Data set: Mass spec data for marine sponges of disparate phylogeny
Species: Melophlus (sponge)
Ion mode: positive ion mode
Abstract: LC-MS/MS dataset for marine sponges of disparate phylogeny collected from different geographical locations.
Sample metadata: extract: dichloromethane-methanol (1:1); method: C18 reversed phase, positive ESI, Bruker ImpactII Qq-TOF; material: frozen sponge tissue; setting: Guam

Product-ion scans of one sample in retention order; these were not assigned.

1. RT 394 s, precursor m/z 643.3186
84.0441; 3,
126.0544; 34,
127.0381; 2,
127.0573; 2,
138.0542; 17,
144.0650; 8,
145.0489; 2,
168.0649; 12,
186.0751; 20,
204.0857; 100,
205.0892; 9,
336.1298; 3,
366.1382; 6,
423.3250; 2,
498.1806; 3,
528.1912; 10,
529.1960; 2,
624.2140; 3

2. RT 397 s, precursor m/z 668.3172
83.0490; 3,
84.0443; 3,
85.0280; 2,
126.0542; 35,
127.0381; 3,
127.0572; 3,
135.1160; 4,
138.0544; 18,
144.0644; 10,
145.0495; 4,
168.0648; 13,
186.0753; 25,
204.0858; 100,
205.0889; 9,
286.0763; 4,
366.1394; 6,
388.1079; 5,
437.3040; 2,
455.3142; 3,
528.1923; 7,
550.1630; 5,
624.2130; 2

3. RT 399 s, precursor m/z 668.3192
83.0490; 3,
126.0545; 31,
127.0385; 3,
135.1165; 3,
138.0546; 19,
144.0653; 8,
145.0496; 4,
168.0652; 14,
186.0757; 23,
187.0791; 3,
204.0861; 100,
205.0898; 9,
286.0759; 3,
366.1393; 7,
388.1089; 5,
437.3058; 2,
455.3161; 2,
528.1927; 6,
550.1623; 3,
665.3209; 2

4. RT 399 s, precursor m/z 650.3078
84.0440; 2,
126.0544; 31,
138.0544; 13,
144.0645; 6,
145.0487; 3,
163.0592; 2,
168.0648; 10,
186.0758; 19,
204.0860; 100,
205.0895; 8,
336.1287; 3,
366.1398; 10,
423.3258; 4,
441.3361; 4,
498.1814; 3,
528.1930; 8

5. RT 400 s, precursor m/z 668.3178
83.0488; 3,
84.0442; 2,
126.0545; 28,
127.0377; 2,
127.0574; 3,
138.0542; 18,
144.0647; 8,
145.0486; 3,
168.0649; 14,
186.0755; 21,
204.0861; 100,
205.0892; 8,
286.0767; 3,
300.1077; 2,
336.1281; 2,
366.1393; 8,
388.1086; 4,
455.3172; 2,
498.1813; 2,
528.1940; 6,
550.1612; 3

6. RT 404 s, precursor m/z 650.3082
84.0446; 2,
85.0279; 2,
97.0280; 2,
126.0543; 29,
127.0383; 2,
127.0583; 2,
138.0545; 13,
144.0645; 8,
145.0485; 3,
168.0650; 13,
186.0752; 19,
204.0859; 100,
205.0891; 8,
336.1292; 3,
366.1392; 7,
498.1827; 2,
528.1917; 9

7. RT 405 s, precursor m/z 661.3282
83.0487; 2,
84.0442; 4,
85.0282; 2,
126.0545; 36,
127.0382; 3,
127.0579; 3,
138.0544; 17,
144.0651; 9,
145.0487; 3,
168.0650; 12,
186.0756; 21,
187.0783; 2,
204.0861; 100,
205.0893; 9,
336.1284; 2,
366.1394; 7,
528.1927; 9,
529.1953; 2

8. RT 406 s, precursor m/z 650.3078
84.0443; 3,
97.0283; 2,
126.0546; 32,
127.0384; 3,
135.1161; 3,
138.0547; 15,
144.0650; 7,
145.0487; 3,
168.0654; 11,
186.0757; 17,
187.0787; 2,
204.0863; 100,
205.0897; 9,
336.1297; 2,
366.1392; 7,
423.3272; 2,
498.1806; 2,
528.1927; 9

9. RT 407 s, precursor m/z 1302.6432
126.0545; 6,
138.0544; 4,
168.0653; 8,
186.0758; 10,
204.0863; 100,
205.0898; 9,
300.1080; 4,
336.1296; 8,
366.1397; 17,
367.1444; 3,
462.1608; 5,
498.1827; 7,
528.1933; 42,
529.1967; 8,
624.2148; 14,
625.2191; 4,
660.2363; 9,
661.2399; 3,
1285.6357; 2

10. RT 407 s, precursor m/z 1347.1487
126.0553; 7,
138.0552; 5,
168.0646; 9,
186.0753; 7,
204.0866; 100,
205.0898; 8,
300.1079; 5,
336.1284; 7,
366.1395; 16,
437.3441; 4,
462.1602; 5,
498.1818; 6,
528.1937; 45,
529.1984; 11,
550.1631; 4,
624.2146; 10,
660.2352; 8,
679.3240; 6,
679.8290; 4

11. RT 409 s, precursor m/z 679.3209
83.0490; 10,
126.0545; 21,
138.0542; 18,
144.0651; 11,
168.0648; 15,
186.0759; 26,
204.0862; 76,
205.0897; 8,
286.0770; 11,
298.0770; 4,
307.2417; 14,
325.2505; 4,
388.1093; 23,
389.1116; 5,
405.3151; 9,
429.1357; 7,
489.1569; 9,
549.1792; 4,
550.1630; 22,
551.1662; 9,
610.1841; 6,
679.3242; 100

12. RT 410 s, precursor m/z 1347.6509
126.0545; 8,
138.0555; 4,
168.0657; 8,
186.0756; 9,
204.0864; 100,
205.0897; 8,
300.1082; 6,
336.1288; 6,
366.1389; 15,
462.1604; 3,
498.1827; 6,
528.1929; 44,
529.1969; 9,
624.2147; 12,
660.2365; 7,
679.8235; 3

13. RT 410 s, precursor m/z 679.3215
83.0490; 11,
126.0545; 29,
138.0544; 27,
144.0649; 12,
168.0653; 16,
186.0757; 31,
204.0862; 100,
205.0890; 11,
286.0766; 13,
298.0775; 4,
307.2417; 11,
388.1088; 21,
389.1108; 7,
405.3141; 9,
429.1357; 7,
448.1314; 4,
489.1571; 10,
550.1627; 22,
551.1655; 8,
552.1619; 5,
610.1843; 7,
679.3229; 93

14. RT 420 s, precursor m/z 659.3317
84.0443; 4,
97.0281; 2,
126.0543; 33,
127.0385; 2,
127.0576; 2,
138.0542; 17,
144.0649; 8,
145.0495; 2,
168.0648; 13,
186.0752; 22,
204.0856; 100,
205.0890; 9,
307.2414; 3,
336.1284; 3,
366.1386; 6,
405.3144; 2,
423.3252; 3,
528.1915; 10,
529.1951; 2,
624.2133; 2

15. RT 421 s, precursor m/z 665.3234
83.0491; 3,
121.1004; 4,
126.0543; 30,
138.0542; 18,
144.0652; 11,
168.0650; 20,
186.0752; 26,
187.0784; 3,
204.0858; 100,
205.0896; 12,
286.0765; 9,
298.0781; 3,
304.0873; 3,
311.2734; 4,
366.1389; 6,
388.1088; 8,
489.1562; 6,
528.1929; 5,
550.1623; 9,
663.3087; 7,
663.8113; 6,
665.3253; 46

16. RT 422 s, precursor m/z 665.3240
126.0545; 27,
127.0385; 5,
138.0543; 23,
144.0650; 11,
145.0488; 5,
168.0650; 17,
186.0756; 30,
187.0791; 4,
204.0861; 100,
205.0891; 10,
286.0766; 11,
311.2727; 6,
366.1407; 5,
388.1094; 8,
429.1346; 4,
489.1585; 5,
528.1913; 6,
550.1638; 11,
551.1669; 4,
663.3107; 10,
663.8110; 9,
665.3262; 57

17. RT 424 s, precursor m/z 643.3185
84.0441; 3,
97.0281; 2,
126.0545; 32,
127.0573; 2,
138.0544; 15,
144.0648; 7,
168.0648; 11,
186.0756; 19,
204.0860; 100,
205.0894; 8,
336.1284; 3,
366.1392; 6,
405.3149; 2,
423.3259; 3,
498.1815; 3,
528.1921; 10,
529.1959; 2,
624.2136; 2

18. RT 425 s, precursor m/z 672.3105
83.0489; 9,
84.0443; 4,
126.0547; 31,
138.0545; 23,
144.0650; 13,
145.0495; 4,
168.0652; 17,
186.0757; 29,
204.0861; 100,
205.0894; 11,
286.0769; 9,
366.1391; 6,
388.1096; 10,
429.1355; 5,
489.1564; 7,
528.1920; 4,
550.1630; 13,
551.1670; 5,
610.1840; 4,
670.3082; 5,
670.8048; 4,
672.3147; 74

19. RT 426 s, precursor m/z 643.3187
84.0444; 2,
126.0544; 31,
138.0542; 14,
144.0649; 6,
168.0648; 11,
186.0754; 19,
204.0860; 100,
205.0892; 9,
336.1286; 3,
366.1391; 6,
423.3259; 3,
498.1819; 3,
528.1923; 12,
529.1956; 2,
624.2138; 3

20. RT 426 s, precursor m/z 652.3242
84.0444; 2,
126.0545; 30,
127.0382; 2,
127.0577; 2,
138.0543; 15,
144.0652; 6,
168.0651; 10,
186.0755; 19,
187.0791; 2,
204.0859; 100,
205.0897; 8,
336.1294; 3,
366.1391; 7,
405.3152; 4,
423.3264; 5,
498.1826; 2,
528.1929; 10,
529.1951; 3,
624.2141; 2

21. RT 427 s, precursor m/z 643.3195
84.0444; 2,
126.0546; 31,
127.0578; 2,
138.0546; 15,
144.0652; 7,
168.0654; 11,
186.0757; 21,
204.0861; 100,
205.0894; 9,
307.2425; 2,
336.1286; 3,
366.1393; 6,
405.3157; 2,
423.3260; 3,
498.1821; 2,
528.1929; 12,
529.1964; 2,
624.2139; 3

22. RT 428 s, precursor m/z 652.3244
84.0444; 3,
126.0545; 30,
127.0578; 2,
138.0545; 14,
144.0651; 7,
145.0489; 2,
168.0652; 11,
186.0755; 19,
204.0860; 100,
205.0891; 9,
336.1288; 2,
366.1390; 7,
405.3154; 3,
423.3255; 5,
528.1921; 10,
529.1959; 2,
624.2136; 2

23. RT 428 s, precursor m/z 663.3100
83.0489; 4,
84.0443; 4,
126.0545; 31,
127.0390; 3,
127.0575; 3,
138.0545; 22,
144.0649; 9,
145.0498; 3,
168.0652; 14,
186.0754; 26,
204.0862; 100,
205.0896; 12,
286.0769; 5,
307.2416; 3,
336.1287; 3,
366.1388; 8,
388.1093; 6,
405.3157; 3,
489.1573; 3,
528.1939; 6,
550.1633; 4,
663.3104; 25

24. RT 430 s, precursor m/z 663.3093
83.0491; 4,
84.0446; 4,
85.0281; 3,
126.0544; 31,
127.0391; 4,
127.0573; 3,
138.0546; 20,
144.0651; 10,
145.0492; 3,
168.0651; 16,
186.0755; 26,
187.0788; 3,
204.0863; 100,
205.0895; 11,
286.0769; 7,
366.1389; 6,
388.1089; 7,
489.1571; 3,
528.1926; 6,
529.1952; 3,
550.1636; 6,
663.3112; 23

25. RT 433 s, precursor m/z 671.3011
83.0490; 4,
85.0281; 3,
126.0544; 30,
127.0393; 3,
135.1158; 3,
138.0544; 23,
144.0651; 9,
145.0495; 4,
168.0649; 15,
186.0753; 27,
187.0797; 2,
204.0861; 100,
205.0891; 9,
286.0770; 3,
298.0845; 3,
366.1393; 8,
388.1082; 4,
473.3599; 3,
528.1913; 7,
550.1625; 4,
566.1399; 4,
671.3010; 30

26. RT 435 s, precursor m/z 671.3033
83.0492; 5,
97.0277; 4,
126.0545; 33,
127.0390; 4,
135.1159; 5,
138.0544; 22,
144.0648; 10,
145.0490; 4,
168.0654; 17,
186.0754; 26,
204.0860; 100,
205.0890; 8,
286.0768; 5,
366.1399; 9,
388.1098; 4,
528.1898; 7,
550.1619; 4,
566.1384; 3,
663.3083; 4,
663.8138; 3,
671.3042; 43

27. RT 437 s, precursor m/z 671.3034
83.0498; 4,
126.0545; 26,
127.0396; 3,
135.1157; 5,
138.0547; 24,
144.0654; 11,
149.0955; 5,
168.0651; 20,
186.0756; 28,
189.1636; 6,
204.0864; 100,
205.0899; 10,
286.0765; 10,
366.1389; 7,
388.1097; 5,
489.1571; 4,
528.1930; 4,
550.1623; 7,
671.3055; 56

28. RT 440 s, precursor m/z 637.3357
126.0541; 29,
138.0540; 17,
144.0648; 8,
168.0643; 12,
186.0750; 18,
204.0856; 100,
205.0888; 9,
366.1389; 4,
528.1897; 8,
624.2089; 4

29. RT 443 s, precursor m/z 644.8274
84.0444; 3,
126.0546; 32,
138.0546; 16,
144.0648; 7,
168.0651; 11,
186.0757; 20,
204.0861; 100,
205.0896; 9,
336.1295; 3,
366.1397; 6,
498.1831; 3,
528.1928; 11,
529.1968; 2,
624.2142; 3

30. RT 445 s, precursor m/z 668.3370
84.0440; 3,
126.0546; 31,
127.0389; 2,
138.0545; 16,
144.0649; 8,
145.0488; 3,
168.0651; 12,
186.0757; 22,
204.0860; 100,
205.0894; 9,
307.2428; 2,
336.1287; 2,
366.1396; 8,
388.1090; 3,
473.3615; 3,
498.1823; 3,
528.1930; 10,
550.1627; 3,
624.2144; 2,
660.2331; 2,
664.8173; 5,
665.3177; 4

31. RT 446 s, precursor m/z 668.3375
84.0442; 2,
126.0545; 28,
138.0543; 16,
144.0650; 7,
145.0493; 3,
168.0649; 12,
186.0756; 19,
187.0787; 2,
204.0859; 100,
205.0894; 8,
307.2423; 2,
336.1282; 2,
366.1389; 8,
473.3624; 3,
498.1820; 2,
528.1920; 9,
624.2136; 3,
660.2343; 2,
664.8159; 4,
665.3184; 3

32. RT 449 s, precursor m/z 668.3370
83.0491; 3,
126.0545; 31,
127.0385; 3,
138.0542; 18,
144.0648; 8,
145.0491; 3,
168.0650; 12,
186.0754; 22,
187.0777; 3,
204.0863; 100,
205.0894; 8,
286.0774; 4,
307.2417; 4,
366.1392; 7,
388.1092; 5,
473.3630; 3,
528.1918; 7,
550.1630; 4,
663.3087; 3,
664.8172; 10,
665.3189; 8,
665.8198; 3

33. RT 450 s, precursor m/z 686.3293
83.0486; 11,
126.0545; 11,
138.0540; 10,
141.1276; 5,
144.0645; 7,
168.0643; 12,
186.0751; 17,
204.0856; 35,
205.0889; 5,
286.0764; 13,
307.2409; 21,
308.2441; 6,
388.1069; 26,
389.1108; 6,
405.3136; 12,
429.1335; 8,
489.1569; 8,
550.1613; 28,
551.1645; 11,
552.1635; 5,
610.1826; 10,
686.3297; 100

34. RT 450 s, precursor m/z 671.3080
83.0486; 5,
126.0543; 31,
138.0545; 22,
144.0647; 14,
145.0493; 4,
168.0647; 17,
186.0748; 27,
204.0855; 100,
205.0883; 11,
286.0760; 8,
298.0772; 4,
307.2424; 6,
366.1382; 7,
388.1086; 9,
437.3393; 7,
528.1917; 7,
550.1617; 7,
663.3102; 6,
663.8098; 5,
671.3111; 22

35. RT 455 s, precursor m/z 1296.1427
126.0545; 7,
138.0540; 6,
168.0649; 9,
186.0756; 10,
204.0856; 100,
205.0891; 6,
241.0702; 2,
300.1072; 4,
336.1284; 6,
366.1390; 16,
462.1599; 5,
498.1815; 6,
528.1916; 43,
529.1950; 7,
624.2134; 17,
625.2163; 4,
660.2351; 10,
661.2378; 2

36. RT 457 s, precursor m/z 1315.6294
126.0547; 6,
138.0547; 5,
168.0648; 9,
186.0757; 9,
204.0861; 100,
205.0892; 9,
300.1079; 4,
336.1284; 7,
366.1395; 17,
462.1617; 4,
498.1830; 7,
528.1926; 50,
529.1968; 11,
624.2140; 20,
625.2183; 5,
660.2354; 10,
661.2389; 3,
663.3107; 6,
663.8127; 5,
664.3117; 3,
1303.6420; 4,
1315.6383; 3

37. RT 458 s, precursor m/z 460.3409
88.0391; 86,
89.0429; 3,
460.3421; 100

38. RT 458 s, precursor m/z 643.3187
97.0284; 3,
109.1011; 3,
126.0546; 31,
133.1008; 3,
135.1167; 4,
137.0962; 5,
138.0547; 15,
144.0648; 7,
168.0651; 12,
179.1061; 4,
186.0756; 19,
189.1635; 3,
204.0862; 100,
205.0709; 3,
205.0892; 9,
229.1947; 4,
366.1395; 7,
419.3311; 6,
437.3419; 7,
528.1938; 10,
624.2128; 3,
641.4053; 6

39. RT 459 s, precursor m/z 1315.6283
126.0548; 5,
138.0546; 5,
168.0651; 7,
186.0756; 9,
204.0861; 100,
205.0892; 8,
300.1073; 4,
336.1294; 7,
366.1393; 17,
367.1432; 3,
455.3527; 2,
462.1603; 3,
498.1815; 7,
528.1924; 42,
529.1956; 8,
624.2141; 15,
625.2186; 4,
660.2353; 10,
661.2404; 3,
663.3115; 2,
663.8144; 2

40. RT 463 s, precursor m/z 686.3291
121.1002; 5,
126.0549; 16,
138.0545; 18,
144.0648; 12,
168.0655; 18,
186.0757; 28,
189.1635; 5,
204.0865; 51,
205.0904; 7,
286.0780; 24,
287.0786; 7,
298.0769; 9,
304.0883; 7,
311.2744; 14,
388.1099; 12,
389.1115; 4,
489.1592; 9,
550.1633; 17,
551.1660; 6,
610.1860; 6,
686.3322; 100

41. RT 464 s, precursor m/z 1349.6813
126.0547; 10,
138.0549; 6,
168.0654; 11,
186.0757; 13,
204.0864; 100,
205.0900; 9,
241.0713; 3,
300.1082; 3,
336.1300; 4,
366.1400; 13,
462.1620; 2,
498.1828; 3,
528.1932; 27,
529.1966; 6,
624.2148; 13,
625.2188; 4,
660.2359; 10,
661.2397; 3,
1349.6875; 3

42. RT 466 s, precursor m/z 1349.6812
126.0543; 8,
138.0545; 6,
144.0644; 2,
168.0647; 11,
186.0754; 13,
204.0856; 100,
205.0891; 9,
241.0701; 3,
300.1067; 4,
336.1281; 3,
366.1392; 13,
462.1602; 3,
498.1828; 2,
528.1917; 26,
529.1963; 5,
624.2125; 12,
625.2167; 4,
660.2338; 10,
661.2372; 2,
1349.6808; 2

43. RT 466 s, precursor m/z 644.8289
84.0442; 2,
97.0281; 3,
126.0544; 30,
127.0385; 3,
138.0543; 15,
144.0648; 7,
168.0650; 11,
186.0754; 20,
204.0859; 100,
205.0719; 3,
205.0891; 9,
309.2574; 3,
336.1283; 3,
366.1391; 6,
425.3413; 3,
498.1820; 2,
528.1923; 13,
529.1956; 3,
624.2131; 3

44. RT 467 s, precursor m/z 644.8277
84.0442; 3,
97.0281; 2,
126.0543; 31,
127.0379; 2,
127.0576; 2,
138.0542; 16,
144.0648; 7,
168.0647; 11,
186.0753; 19,
204.0858; 100,
205.0891; 9,
309.2570; 3,
336.1285; 3,
366.1391; 7,
425.3415; 3,
498.1821; 2,
528.1920; 12,
529.1951; 3,
624.2141; 3

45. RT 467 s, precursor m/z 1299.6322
126.0546; 7,
138.0546; 5,
168.0648; 8,
186.0751; 11,
204.0859; 100,
205.0894; 8,
336.1282; 6,
366.1397; 17,
462.1589; 3,
498.1805; 7,
528.1921; 51,
529.1964; 11,
530.1948; 3,
550.1619; 4,
624.2138; 16,
625.2166; 5,
655.3133; 15,
655.8148; 11,
656.3158; 7,
660.2360; 10,
1287.6505; 4,
1299.6416; 7

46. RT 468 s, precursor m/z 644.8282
84.0445; 3,
97.0283; 2,
126.0547; 31,
138.0546; 15,
144.0653; 7,
168.0654; 12,
186.0759; 20,
187.0787; 2,
204.0863; 100,
205.0896; 9,
309.2581; 3,
336.1292; 3,
366.1403; 7,
425.3419; 3,
498.1824; 3,
528.1935; 12,
529.1973; 3,
624.2144; 3

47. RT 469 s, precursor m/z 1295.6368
126.0546; 8,
138.0546; 6,
168.0653; 10,
186.0761; 12,
204.0864; 100,
205.0898; 15,
206.0916; 4,
300.1069; 4,
336.1300; 7,
366.1399; 15,
498.1837; 6,
528.1934; 43,
529.1970; 12,
530.1995; 7,
624.2155; 17,
625.2170; 7,
655.3141; 12,
655.8160; 9,
656.3166; 5,
660.2375; 10,
661.2397; 4,
1287.6538; 5

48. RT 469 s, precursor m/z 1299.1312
126.0543; 6,
138.0548; 6,
168.0652; 9,
186.0757; 9,
204.0865; 100,
205.0899; 9,
300.1085; 5,
336.1290; 6,
366.1396; 15,
498.1835; 6,
528.1932; 47,
529.1982; 12,
550.1634; 4,
624.2155; 18,
625.2185; 5,
655.3145; 16,
655.8168; 13,
656.3172; 7,
656.8186; 4,
660.2366; 10,
1287.6508; 4,
1299.1389; 7

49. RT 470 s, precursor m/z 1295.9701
126.0549; 8,
138.0543; 4,
168.0650; 8,
186.0759; 9,
204.0861; 100,
205.0898; 15,
206.0913; 3,
336.1284; 6,
366.1396; 17,
367.1436; 4,
498.1822; 7,
528.1927; 46,
529.1962; 14,
530.1988; 5,
624.2140; 16,
625.2179; 6,
655.3135; 13,
655.8151; 12,
656.3152; 6,
660.2358; 10,
661.2372; 4,
1287.6543; 4

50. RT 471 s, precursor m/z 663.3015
126.0544; 36,
127.0378; 4,
137.0956; 6,
138.0545; 19,
144.0645; 7,
168.0647; 17,
179.1058; 5,
186.0752; 25,
189.1629; 6,
204.0864; 100,
205.0710; 9,
205.0892; 9,
229.1942; 8,
309.2581; 5,
366.1391; 8,
437.3408; 6,
438.3459; 13,
456.3563; 5,
528.1936; 4,
566.1357; 4,
655.3151; 5,
663.3038; 32

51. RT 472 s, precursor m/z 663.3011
84.0444; 4,
97.0281; 3,
126.0543; 34,
127.0381; 4,
137.0958; 4,
138.0546; 14,
144.0649; 10,
168.0651; 15,
186.0754; 22,
189.1637; 4,
204.0859; 100,
205.0704; 9,
205.0892; 9,
229.1946; 4,
366.1384; 10,
427.3565; 4,
437.3415; 4,
438.3442; 11,
528.1926; 5,
566.1384; 5,
569.2213; 4,
663.3013; 27

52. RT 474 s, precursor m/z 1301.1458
126.0546; 7,
138.0541; 6,
168.0651; 10,
186.0756; 10,
204.0860; 100,
205.0894; 8,
300.1084; 4,
336.1290; 7,
366.1396; 14,
498.1817; 6,
528.1921; 47,
529.1949; 11,
624.2134; 16,
625.2176; 5,
656.3206; 14,
656.8218; 11,
657.3219; 7,
657.8231; 4,
660.2334; 10,
661.2375; 3,
1289.6638; 4,
1301.1526; 7

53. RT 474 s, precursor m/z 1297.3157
126.0545; 7,
138.0548; 5,
168.0651; 9,
186.0751; 12,
204.0860; 100,
205.0892; 17,
206.0914; 6,
336.1289; 5,
366.1396; 13,
367.1431; 4,
498.1817; 4,
528.1922; 42,
529.1953; 16,
530.1977; 10,
531.2003; 4,
624.2130; 13,
625.2170; 7,
626.2198; 5,
656.3215; 9,
656.8224; 6,
660.2349; 7,
661.2397; 5

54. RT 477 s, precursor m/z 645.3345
84.0445; 2,
126.0546; 32,
127.0578; 2,
138.0545; 15,
144.0653; 7,
168.0653; 12,
186.0756; 20,
204.0862; 100,
205.0894; 9,
311.2739; 3,
336.1292; 3,
366.1395; 8,
427.3573; 4,
498.1820; 2,
528.1928; 10,
529.1971; 2,
624.2141; 3

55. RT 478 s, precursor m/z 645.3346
84.0443; 3,
97.0284; 2,
126.0546; 36,
127.0387; 2,
127.0576; 2,
138.0544; 17,
144.0651; 8,
145.0492; 2,
168.0650; 14,
186.0756; 22,
204.0861; 100,
205.0895; 9,
311.2734; 3,
336.1284; 3,
366.1393; 8,
427.3575; 4,
528.1930; 10,
529.1960; 2,
624.2141; 3

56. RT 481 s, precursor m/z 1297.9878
126.0548; 10,
138.0546; 7,
168.0658; 11,
186.0758; 15,
204.0863; 100,
205.0898; 12,
206.0910; 4,
300.1071; 3,
336.1296; 3,
366.1390; 12,
367.1433; 3,
498.1814; 3,
528.1929; 24,
529.1976; 7,
530.1988; 5,
550.1641; 4,
624.2148; 8,
625.2176; 3,
656.3208; 12,
656.8252; 9,
657.3232; 6,
660.2361; 7

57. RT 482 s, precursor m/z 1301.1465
126.0548; 7,
138.0545; 6,
168.0648; 8,
186.0756; 9,
204.0860; 100,
205.0894; 8,
336.1289; 6,
366.1395; 16,
367.1438; 3,
462.1606; 3,
498.1818; 5,
528.1927; 47,
529.1957; 11,
624.2141; 16,
625.2184; 4,
656.3212; 6,
656.8240; 4,
657.3251; 3,
660.2347; 12,
661.2370; 3,
1289.6613; 4,
1301.1555; 3

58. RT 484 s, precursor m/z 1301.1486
126.0545; 7,
138.0542; 5,
168.0649; 8,
186.0756; 9,
204.0860; 100,
205.0895; 8,
300.1069; 3,
336.1288; 6,
366.1394; 16,
462.1612; 4,
498.1817; 5,
528.1924; 52,
529.1964; 11,
624.2137; 18,
625.2181; 5,
656.3227; 7,
656.8238; 5,
657.3229; 4,
660.2349; 11,
661.2378; 3,
1289.6656; 3,
1301.1520; 3

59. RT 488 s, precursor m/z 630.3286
126.0544; 28,
138.0545; 13,
144.0649; 6,
168.0650; 11,
186.0757; 18,
204.0861; 100,
205.0893; 9,
300.1076; 2,
311.2724; 3,
336.1289; 13,
427.3567; 3,
432.1493; 2,
468.1718; 2,
498.1829; 12,
499.1862; 2,
594.2040; 3

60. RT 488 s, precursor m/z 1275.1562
126.0545; 6,
138.0546; 5,
168.0649; 9,
186.0752; 10,
204.0862; 100,
205.0893; 10,
300.1072; 3,
336.1290; 14,
337.1318; 2,
366.1393; 9,
468.1728; 2,
498.1824; 24,
499.1861; 5,
528.1923; 21,
529.1969; 5,
594.2040; 6,
624.2140; 8,
625.2167; 2,
630.2256; 4,
660.2370; 3,
1259.6550; 3,
1260.6556; 3
